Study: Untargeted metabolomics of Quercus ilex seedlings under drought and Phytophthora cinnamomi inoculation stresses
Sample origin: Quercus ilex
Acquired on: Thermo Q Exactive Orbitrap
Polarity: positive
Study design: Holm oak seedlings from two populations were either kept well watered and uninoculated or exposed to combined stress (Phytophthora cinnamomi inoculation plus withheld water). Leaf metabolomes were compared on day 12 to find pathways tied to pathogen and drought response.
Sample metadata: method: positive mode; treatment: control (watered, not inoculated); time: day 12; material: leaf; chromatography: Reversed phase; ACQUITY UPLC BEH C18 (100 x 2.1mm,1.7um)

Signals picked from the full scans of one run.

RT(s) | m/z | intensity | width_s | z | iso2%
6 | 167.9713 | 2.6e6 | 23 | - | -
13 | 172.9920 | 1.0e6 | 23 | - | -
14 | 196.0027 | 3.9e6 | 23 | - | -
22 | 191.9716 | 3.8e6 | 3 | - | -
22 | 161.9693 | 3.4e6 | 22 | - | -
22 | 104.9632 | 3.3e6 | 24 | - | -
22 | 132.9581 | 3.1e6 | 4 | - | -
22 | 141.9585 | 3.1e6 | 4 | - | -
22 | 175.9849 | 2.7e6 | 22 | - | -
22 | 150.9687 | 2.2e6 | 3 | - | -
22 | 116.9717 | 1.8e6 | 23 | - | -
22 | 164.9842 | 1.5e6 | 3 | - | -
22 | 159.9690 | 1.3e6 | 3 | - | -
22 | 205.9875 | 1.2e6 | 3 | - | -
22 | 130.9874 | 1.1e6 | 22 | - | -
22 | 173.9846 | 1.1e6 | 3 | - | -
22 | 105.0016 | 7.2e6 | 4 | - | -
22 | 93.0125 | 2.2e6 | 5 | - | -
22 | 167.0128 | 1.7e6 | 5 | - | -
22 | 181.0285 | 1.2e6 | 3 | - | -
23 | 125.0387 | 9.2e6 | 5 | - | -
23 | 149.0024 | 8.0e6 | 5 | - | -
23 | 111.0231 | 7.3e6 | 5 | - | -
23 | 184.9693 | 6.0e6 | 3 | - | -
23 | 198.9850 | 5.6e6 | 3 | - | -
23 | 139.0180 | 3.4e6 | 5 | - | -
24 | 82.0136 | 5.7e6 | 3 | - | -
24 | 148.0272 | 3.2e6 | 3 | - | -
24 | 153.0330 | 2.8e6 | 4 | - | -
24 | 261.0460 | 1.6e6 | 5 | - | -
24 | 151.9496 | 1.2e6 | 5 | - | -
25 | 248.9765 | 8.2e6 | 3 | - | -
25 | 129.0031 | 7.9e6 | 3 | - | -
25 | 256.0149 | 7.3e6 | 3 | - | -
25 | 70.9794 | 7.0e6 | 3 | - | -
25 | 268.9476 | 6.8e6 | 3 | - | -
25 | 223.9887 | 6.7e6 | 2 | - | -
25 | 115.0239 | 6.5e6 | 3 | - | -
25 | 198.9396 | 6.1e6 | 3 | - | -
25 | 300.9739 | 5.9e6 | 3 | - | -
25 | 73.0133 | 5.7e6 | 3 | - | -
25 | 131.9611 | 5.5e6 | 4 | - | -
25 | 109.0345 | 5.4e6 | 3 | - | -
25 | 101.0050 | 5.2e6 | 3 | - | -
25 | 159.0500 | 5.0e6 | 3 | - | -
25 | 288.9555 | 4.9e6 | 3 | - | -
25 | 140.9614 | 4.5e6 | 3 | - | -
25 | 174.0245 | 3.6e6 | 3 | - | -
25 | 127.0343 | 3.5e6 | 3 | - | -
25 | 149.9717 | 3.5e6 | 4 | - | -
25 | 217.9507 | 3.5e6 | 3 | - | -
25 | 163.0268 | 3.4e6 | 3 | - | -
25 | 166.9861 | 3.3e6 | 4 | - | -
25 | 174.0609 | 3.3e6 | 3 | - | -
25 | 173.0657 | 3.2e6 | 3 | - | -
25 | 106.9630 | 2.9e6 | 4 | - | -
25 | 170.0296 | 2.7e6 | 3 | - | -
25 | 344.9463 | 2.4e6 | 3 | - | -
25 | 236.9585 | 2.4e6 | 2 | - | -
25 | 89.1071 | 2.4e6 | 3 | - | -
25 | 270.9450 | 2.3e6 | 3 | - | -
25 | 330.9308 | 2.3e6 | 3 | - | -
25 | 144.9807 | 2.2e6 | 3 | - | -
25 | 117.9457 | 2.2e6 | 3 | - | -
25 | 181.0373 | 2.1e6 | 3 | - | -
25 | 113.0187 | 2.1e6 | 3 | - | -
25 | 163.9873 | 2.0e6 | 3 | - | -
25 | 141.0137 | 1.9e6 | 3 | - | -
25 | 149.9526 | 1.8e6 | 4 | - | -
25 | 158.9721 | 1.7e6 | 3 | - | -
25 | 140.9523 | 1.7e6 | 2 | - | -
25 | 155.0293 | 1.7e6 | 3 | - | -
25 | 171.9913 | 1.6e6 | 3 | - | -
25 | 251.1600 | 1.6e6 | 3 | - | -
25 | 72.0806 | 1.5e6 | 3 | - | -
25 | 177.0066 | 1.4e6 | 2 | - | -
25 | 91.4477 | 1.3e6 | 5 | - | -
25 | 272.9433 | 1.2e6 | 3 | - | -
25 | 204.9681 | 1.2e6 | 3 | - | -
25 | 199.1075 | 6.4e6 | 3 | - | -
25 | 91.4487 | 1.3e6 | 8 | - | -
28 | 84.0442 | 9.3e6 | 2 | - | -
28 | 295.1133 | 8.7e6 | 2 | - | -
28 | 141.0656 | 7.6e6 | 2 | - | -
28 | 309.1289 | 5.9e6 | 3 | - | -
28 | 122.0809 | 5.8e6 | 3 | - | -
28 | 275.1233 | 5.6e6 | 3 | - | -
28 | 266.1230 | 4.4e6 | 3 | - | -
28 | 74.0599 | 4.1e6 | 2 | - | -
28 | 224.1125 | 2.7e6 | 5 | - | -
28 | 88.0391 | 2.4e6 | 3 | - | -
28 | 86.0598 | 2.2e6 | 3 | - | -
28 | 74.0235 | 1.8e6 | 2 | - | -
29 | 176.0914 | 9.9e6 | 3 | - | -
29 | 183.0860 | 9.0e6 | 3 | - | -
29 | 181.0703 | 9.0e6 | 4 | - | -
29 | 202.0707 | 8.2e6 | 6 | - | -
29 | 360.1495 | 7.7e6 | 3 | - | -
29 | 286.1128 | 7.3e6 | 5 | - | -
29 | 73.0282 | 7.0e6 | 3 | - | -
29 | 252.1073 | 6.1e6 | 3 | - | -
29 | 395.1154 | 5.7e6 | 5 | - | -
29 | 81.0333 | 5.2e6 | 3 | - | -
29 | 143.0700 | 5.1e6 | 4 | - | -
29 | 264.1074 | 4.9e6 | 2 | - | -
29 | 135.0649 | 4.5e6 | 3 | - | -
29 | 367.0634 | 4.2e6 | 3 | - | -
29 | 250.0918 | 4.1e6 | 2 | - | -
29 | 123.0650 | 3.9e6 | 2 | - | -
29 | 344.1547 | 3.7e6 | 3 | - | -
29 | 144.0653 | 3.5e6 | 5 | - | -
29 | 296.1336 | 3.5e6 | 3 | - | -
29 | 213.0965 | 3.5e6 | 5 | - | -
29 | 268.1023 | 3.3e6 | 3 | - | -
29 | 91.0387 | 3.1e6 | 5 | - | -
29 | 255.1070 | 3.0e6 | 3 | - | -
29 | 125.0595 | 3.0e6 | 5 | - | -
29 | 228.1073 | 3.0e6 | 6 | - | -
29 | 342.1390 | 2.8e6 | 5 | - | -
29 | 223.0808 | 2.6e6 | 3 | - | -
29 | 185.0444 | 2.5e6 | 3 | - | -
29 | 285.0635 | 2.4e6 | 3 | - | -
29 | 178.0707 | 2.3e6 | 4 | - | -
29 | 167.0335 | 2.2e6 | 3 | - | -
29 | 292.1021 | 2.1e6 | 3 | - | -
29 | 190.0706 | 2.0e6 | 5 | - | -
29 | 446.1862 | 1.9e6 | 3 | - | -
29 | 155.0336 | 1.8e6 | 6 | - | -
29 | 194.1021 | 1.6e6 | 9 | - | -
29 | 335.0943 | 1.6e6 | 7 | - | -
29 | 161.0805 | 1.3e6 | 5 | - | -
29 | 264.0709 | 1.0e7 | 3 | - | -
29 | 247.0637 | 9.6e6 | 3 | - | -
29 | 253.1026 | 9.4e6 | 3 | - | -
29 | 272.0873 | 9.1e6 | 3 | - | -
29 | 149.0442 | 7.4e6 | 6 | - | -
29 | 385.1333 | 7.4e6 | 2 | - | -
29 | 357.1386 | 7.0e6 | 2 | - | -
29 | 205.0816 | 6.5e6 | 4 | - | -
29 | 308.1337 | 6.3e6 | 3 | - | -
29 | 113.0231 | 6.3e6 | 6 | - | -
29 | 131.1177 | 6.2e6 | 2 | - | -
29 | 117.0674 | 5.7e6 | 2 | - | -
29 | 103.0388 | 5.3e6 | 6 | - | -
29 | 174.0394 | 5.1e6 | 3 | - | -
29 | 128.0704 | 4.8e6 | 6 | - | -
29 | 287.0783 | 3.7e6 | 3 | - | -
29 | 257.0685 | 3.7e6 | 3 | - | -
29 | 179.0546 | 3.3e6 | 4 | - | -
29 | 114.0912 | 3.2e6 | 2 | - | -
29 | 125.0232 | 3.1e6 | 9 | - | -
29 | 162.1122 | 2.9e6 | 4 | - | -
29 | 161.0918 | 2.8e6 | 3 | - | -
29 | 125.0708 | 2.8e6 | 3 | - | -
29 | 229.0532 | 2.7e6 | 2 | - | -
29 | 141.0544 | 2.6e6 | 7 | - | -
29 | 199.0707 | 2.6e6 | 3 | - | -
29 | 210.0393 | 2.1e6 | 2 | - | -
29 | 161.0441 | 2.1e6 | 6 | - | -
29 | 312.1288 | 1.7e6 | 3 | - | -
29 | 168.0653 | 1.5e6 | 3 | - | -
29 | 189.1232 | 1.4e6 | 4 | - | -
29 | 269.0687 | 1.4e6 | 3 | - | -
29 | 275.1345 | 1.4e6 | 3 | - | -
29 | 197.0919 | 1.2e6 | 4 | - | -
30 | 113.0595 | 1.0e7 | 4 | - | -
30 | 205.1180 | 8.3e6 | 3 | - | -
30 | 150.0772 | 8.2e6 | 3 | - | -
30 | 167.0911 | 7.4e6 | 3 | - | -
30 | 162.0758 | 7.3e6 | 5 | - | -
30 | 278.1230 | 7.2e6 | 3 | - | -
30 | 244.0925 | 6.3e6 | 3 | - | -
30 | 156.0652 | 5.4e6 | 4 | - | -
30 | 218.1019 | 5.0e6 | 3 | - | -
30 | 220.1176 | 4.7e6 | 4 | - | -
30 | 197.0475 | 4.6e6 | 3 | - | -
30 | 497.0919 | 4.5e6 | 3 | - | -
30 | 93.0333 | 4.1e6 | 4 | - | -
30 | 153.0544 | 3.5e6 | 4 | - | -
30 | 134.0598 | 3.4e6 | 4 | - | -
30 | 186.0758 | 3.4e6 | 3 | - | -
30 | 242.1017 | 3.0e6 | 5 | - | -
30 | 71.0490 | 2.9e6 | 5 | - | -
30 | 190.1070 | 2.9e6 | 3 | - | -
30 | 86.0962 | 2.7e6 | 2 | - | -
30 | 335.0392 | 2.6e6 | 3 | - | -
30 | 181.0525 | 2.6e6 | 3 | - | -
30 | 265.0913 | 2.6e6 | 3 | - | -
30 | 142.0860 | 2.5e6 | 2 | - | -
30 | 238.0918 | 2.2e6 | 6 | - | -
30 | 153.0577 | 2.0e6 | 9 | - | -
30 | 248.1126 | 1.8e6 | 2 | - | -
30 | 167.0370 | 1.7e6 | 3 | - | -
30 | 119.0335 | 1.7e6 | 4 | - | -
30 | 219.0972 | 1.7e6 | 6 | - | -
30 | 84.0806 | 1.5e6 | 3 | - | -
30 | 483.0760 | 1.4e6 | 3 | - | -
30 | 208.1176 | 1.4e6 | 3 | - | -
30 | 238.0376 | 1.4e6 | 3 | - | -
30 | 330.1386 | 1.3e6 | 6 | - | -
30 | 114.0548 | 1.2e6 | 5 | - | -
31 | 188.0914 | 8.0e6 | 10 | 1 | -
31 | 241.0737 | 7.9e6 | 3 | - | -
31 | 133.0493 | 6.0e6 | 13 | - | -
31 | 263.0884 | 3.6e6 | 3 | - | -
31 | 289.0682 | 3.5e6 | 3 | - | -
31 | 131.0102 | 3.1e6 | 4 | - | -
31 | 867.2118 | 2.2e6 | 3 | - | -
31 | 158.1537 | 2.1e6 | 2 | - | -
31 | 293.0982 | 1.7e6 | 4 | - | -
31 | 140.0703 | 1.7e6 | 3 | - | -
31 | 226.1281 | 1.6e6 | 5 | - | -
31 | 179.0906 | 1.4e6 | 7 | - | -
31 | 324.1283 | 1.3e6 | 3 | - | -
31 | 935.0771 | 1.3e6 | 3 | - | -
31 | 315.0707 | 1.3e6 | 6 | - | -
31 | 372.1495 | 1.2e6 | 5 | - | -
31 | 306.1177 | 1.1e6 | 3 | - | -
32 | 280.1387 | 9.9e6 | 3 | - | -
32 | 310.1492 | 7.9e6 | 3 | 1 | -
32 | 238.1281 | 6.1e6 | 6 | - | -
32 | 158.0809 | 5.1e6 | 4 | - | -
32 | 172.0602 | 4.1e6 | 4 | - | -
32 | 79.0210 | 3.9e6 | 7 | - | -
32 | 160.0602 | 3.4e6 | 4 | - | -
32 | 211.0633 | 2.8e6 | 4 | - | -
32 | 307.0799 | 2.3e6 | 4 | - | -
32 | 262.1280 | 2.1e6 | 4 | - | -
32 | 253.0233 | 2.1e6 | 3 | - | -
32 | 123.0472 | 1.9e6 | 11 | - | -
32 | 400.1808 | 1.3e6 | 4 | - | -
32 | 169.0128 | 1.2e6 | 3 | - | -
32 | 158.0558 | 1.1e6 | 4 | - | -
32 | 274.0918 | 2.1e6 | 3 | - | -
32 | 107.0701 | 1.9e6 | 11 | - | -
32 | 177.0057 | 1.5e6 | 4 | - | -
33 | 340.1234 | 4.3e6 | 6 | - | -
33 | 345.0791 | 3.8e6 | 6 | 1 | -
33 | 298.1494 | 3.2e6 | 5 | - | -
33 | 291.9872 | 2.1e6 | 4 | - | -
33 | 189.0728 | 2.1e6 | 4 | - | -
34 | 305.0844 | 3.6e6 | 7 | - | -
34 | 200.0551 | 1.5e6 | 14 | - | -
34 | 271.1213 | 1.1e6 | 4 | - | -
34 | 157.0105 | 8.6e6 | 5 | - | -
34 | 173.0415 | 2.0e6 | 6 | - | -
34 | 321.9615 | 1.0e6 | 3 | - | -
35 | 89.0595 | 9.3e6 | 9 | 1 | -
35 | 233.9454 | 1.1e6 | 4 | - | -
36 | 321.1152 | 9.3e6 | 9 | 1 | -
36 | 316.1599 | 2.5e6 | 9 | - | -
38 | 124.0392 | 9.9e6 | 7 | 1 | -
39 | 102.1276 | 4.8e6 | 5 | - | -
39 | 286.1493 | 1.2e6 | 11 | - | -
39 | 123.0551 | 4.3e6 | 7 | 1 | -
39 | 300.1551 | 2.0e6 | 5 | - | -
39 | 185.0414 | 1.6e6 | 8 | - | -
40 | 143.0677 | 8.3e6 | 8 | 1 | -
40 | 103.0752 | 4.1e6 | 10 | 1 | -
40 | 222.0605 | 2.7e6 | 6 | 1 | -
40 | 121.0857 | 1.9e6 | 10 | - | -
40 | 227.0159 | 1.7e6 | 6 | - | -
40 | 196.0577 | 1.6e6 | 11 | - | -
40 | 261.0942 | 1.5e6 | 15 | - | -
41 | 85.0646 | 8.7e6 | 9 | 1 | -
41 | 500.1028 | 2.1e6 | 11 | 1 | -
42 | 210.0606 | 7.9e6 | 11 | - | -
42 | 139.0024 | 5.6e6 | 10 | 1 | -
42 | 147.0286 | 4.8e6 | 10 | 1 | -
42 | 175.0234 | 4.0e6 | 11 | 1 | -
42 | 150.0773 | 3.6e6 | 6 | - | -
42 | 193.0341 | 2.6e6 | 11 | - | -
42 | 99.0439 | 2.4e6 | 14 | - | -
42 | 111.0075 | 2.2e6 | 10 | - | -
42 | 140.0704 | 1.4e6 | 9 | - | -
43 | 129.0180 | 8.6e6 | 11 | 1 | -
43 | 291.9509 | 2.7e6 | 8 | - | -
43 | 157.0130 | 1.8e6 | 9 | - | -
43 | 134.0599 | 1.2e6 | 6 | - | -
43 | 270.1181 | 9.6e6 | 9 | - | -
43 | 152.0704 | 6.3e6 | 7 | - | -
43 | 434.1652 | 1.6e6 | 4 | - | -
43 | 120.0654 | 1.1e6 | 10 | - | -
44 | 158.1538 | 1.1e6 | 7 | - | -
45 | 130.0497 | 9.4e6 | 11 | 1 | -
45 | 139.0388 | 3.9e6 | 30 | - | -
45 | 191.0215 | 2.0e6 | 7 | - | -
47 | 113.0344 | 3.7e6 | 11 | - | -
47 | 245.0765 | 1.3e6 | 11 | - | -
48 | 184.0605 | 1.9e6 | 10 | 1 | -
49 | 240.1439 | 8.9e6 | 10 | 1 | -
49 | 177.0755 | 7.1e6 | 10 | 1 | -
49 | 195.0862 | 6.0e6 | 10 | 1 | 3
49 | 411.1469 | 3.6e6 | 6 | 1 | -
49 | 113.0595 | 2.5e6 | 10 | - | -
49 | 212.1126 | 2.5e6 | 11 | - | -
49 | 131.0701 | 1.9e6 | 12 | - | -
50 | 165.0545 | 7.0e6 | 10 | 1 | -
50 | 136.0756 | 5.8e6 | 10 | - | -
50 | 123.0439 | 2.6e6 | 11 | 1 | -
50 | 376.1598 | 1.7e6 | 9 | 1 | -
50 | 298.0919 | 1.6e6 | 10 | - | -
50 | 147.0439 | 1.6e6 | 11 | - | -
50 | 423.1468 | 1.3e6 | 9 | - | -
50 | 119.0490 | 1.3e6 | 10 | - | -
51 | 151.0388 | 1.5e6 | 6 | - | -
51 | 247.0785 | 1.1e6 | 11 | - | -
51 | 207.0862 | 4.3e6 | 11 | 1 | -
51 | 140.0704 | 1.6e6 | 7 | - | -
51 | 171.0651 | 1.4e6 | 11 | - | -
51 | 331.0996 | 1.2e6 | 16 | - | -
52 | 138.0912 | 7.1e6 | 13 | 1 | -
52 | 229.0680 | 4.9e6 | 9 | 1 | -
52 | 179.0701 | 4.7e6 | 10 | 1 | -
52 | 101.0232 | 3.1e6 | 7 | - | -
52 | 153.0544 | 2.2e6 | 11 | 1 | -
52 | 237.0730 | 2.1e6 | 10 | - | -
52 | 252.1439 | 1.6e6 | 6 | - | -
52 | 224.1126 | 1.2e6 | 10 | - | -
52 | 74.0599 | 1.1e6 | 8 | - | -
53 | 231.0837 | 9.4e6 | 10 | 1 | -
53 | 226.1282 | 3.6e6 | 11 | 1 | -
53 | 221.0918 | 2.4e6 | 7 | - | -
53 | 314.0915 | 1.6e6 | 6 | - | -
53 | 242.1020 | 1.3e6 | 6 | - | -
53 | 188.0551 | 1.3e6 | 9 | - | -
53 | 254.1595 | 1.2e6 | 6 | - | -
54 | 169.0468 | 5.3e6 | 8 | 1 | -
55 | 164.0916 | 1.1e6 | 8 | - | -
56 | 186.0759 | 2.5e6 | 11 | 1 | -
56 | 143.0337 | 3.7e6 | 10 | 1 | -
56 | 202.0708 | 3.5e6 | 11 | 1 | -
58 | 342.1755 | 1.4e6 | 10 | 1 | -
59 | 319.0997 | 3.9e6 | 13 | 1 | -
59 | 314.1443 | 2.6e6 | 13 | 1 | -
59 | 268.1038 | 1.8e6 | 10 | 1 | -
59 | 237.0866 | 1.6e6 | 8 | 1 | -
60 | 129.0181 | 3.6e6 | 7 | - | -
60 | 348.1285 | 1.5e6 | 8 | 1 | -
60 | 171.0260 | 2.7e6 | 8 | - | -
60 | 151.0388 | 2.4e6 | 8 | - | -
60 | 113.0231 | 2.4e6 | 9 | - | -
60 | 115.0056 | 1.2e6 | 5 | - | -
61 | 320.1338 | 1.7e6 | 13 | 1 | -
62 | 342.1156 | 2.4e6 | 13 | 1 | -
62 | 649.2181 | 1.9e6 | 8 | 1 | -
63 | 286.0919 | 6.7e6 | 9 | 1 | -
64 | 133.1051 | 9.3e6 | 11 | 1 | -
64 | 284.0988 | 5.8e6 | 8 | 1 | -
64 | 302.0868 | 4.9e6 | 15 | 1 | -
64 | 152.0565 | 3.0e6 | 9 | - | -
64 | 227.0911 | 1.8e6 | 12 | 1 | -
64 | 802.1093 | 1.4e6 | 8 | - | -
65 | 179.0701 | 6.5e6 | 11 | 1 | -
65 | 212.0915 | 2.0e6 | 7 | - | -
65 | 197.0807 | 1.4e6 | 11 | - | -
65 | 137.0596 | 4.5e6 | 11 | 1 | -
65 | 170.0810 | 3.5e6 | 11 | 1 | -
65 | 237.0731 | 3.2e6 | 10 | 1 | -
65 | 399.1258 | 1.3e6 | 15 | 1 | -
65 | 147.0439 | 1.2e6 | 11 | - | -
67 | 407.1080 | 1.9e6 | 8 | 1 | -
68 | 184.0603 | 6.0e6 | 10 | 1 | -
68 | 294.1545 | 5.4e6 | 13 | 1 | -
68 | 176.1279 | 1.2e6 | 7 | - | -
69 | 157.0494 | 2.1e6 | 59 | - | -
70 | 345.0813 | 4.3e6 | 14 | 1 | -
70 | 201.0731 | 3.9e6 | 8 | 1 | -
70 | 210.0734 | 1.4e6 | 10 | - | -
71 | 223.9796 | 1.2e6 | 6 | - | -
72 | 102.9701 | 1.9e6 | 47 | - | -
72 | 192.1228 | 1.6e6 | 10 | - | -
74 | 220.0814 | 3.6e6 | 10 | 1 | -
74 | 935.0778 | 2.0e6 | 7 | 1 | 16
74 | 203.0548 | 1.8e6 | 10 | 1 | -
74 | 225.0367 | 1.8e6 | 10 | 1 | -
74 | 248.1126 | 1.3e6 | 10 | - | -
74 | 185.0447 | 1.2e6 | 10 | - | -
74 | 209.0807 | 1.1e6 | 18 | - | -
74 | 221.0919 | 5.5e6 | 8 | 1 | -
74 | 203.0813 | 1.9e6 | 8 | - | -
74 | 216.0864 | 1.1e6 | 12 | - | -
78 | 131.0702 | 2.6e6 | 12 | 1 | -
79 | 141.0545 | 1.8e6 | 17 | - | -
79 | 325.0891 | 1.7e6 | 14 | 1 | -
79 | 289.0892 | 1.6e6 | 11 | 1 | -
79 | 275.1099 | 3.0e6 | 13 | 1 | -
79 | 298.1858 | 1.7e6 | 12 | 1 | -
79 | 320.1337 | 1.5e6 | 22 | 1 | -
80 | 383.1445 | 4.2e6 | 13 | 1 | -
80 | 333.1153 | 1.3e6 | 17 | 1 | -
80 | 799.0982 | 1.1e6 | 8 | 1 | -
81 | 802.1092 | 1.3e6 | 8 | 1 | -
82 | 227.0912 | 4.4e6 | 13 | 1 | -
84 | 129.0544 | 6.1e6 | 55 | - | -
84 | 867.2123 | 3.1e6 | 8 | 1 | 15
84 | 173.0779 | 1.7e6 | 12 | - | -
85 | 272.0762 | 1.1e6 | 10 | 1 | -
85 | 102.9701 | 1.9e6 | 13 | - | -
85 | 236.1126 | 1.3e6 | 12 | - | -
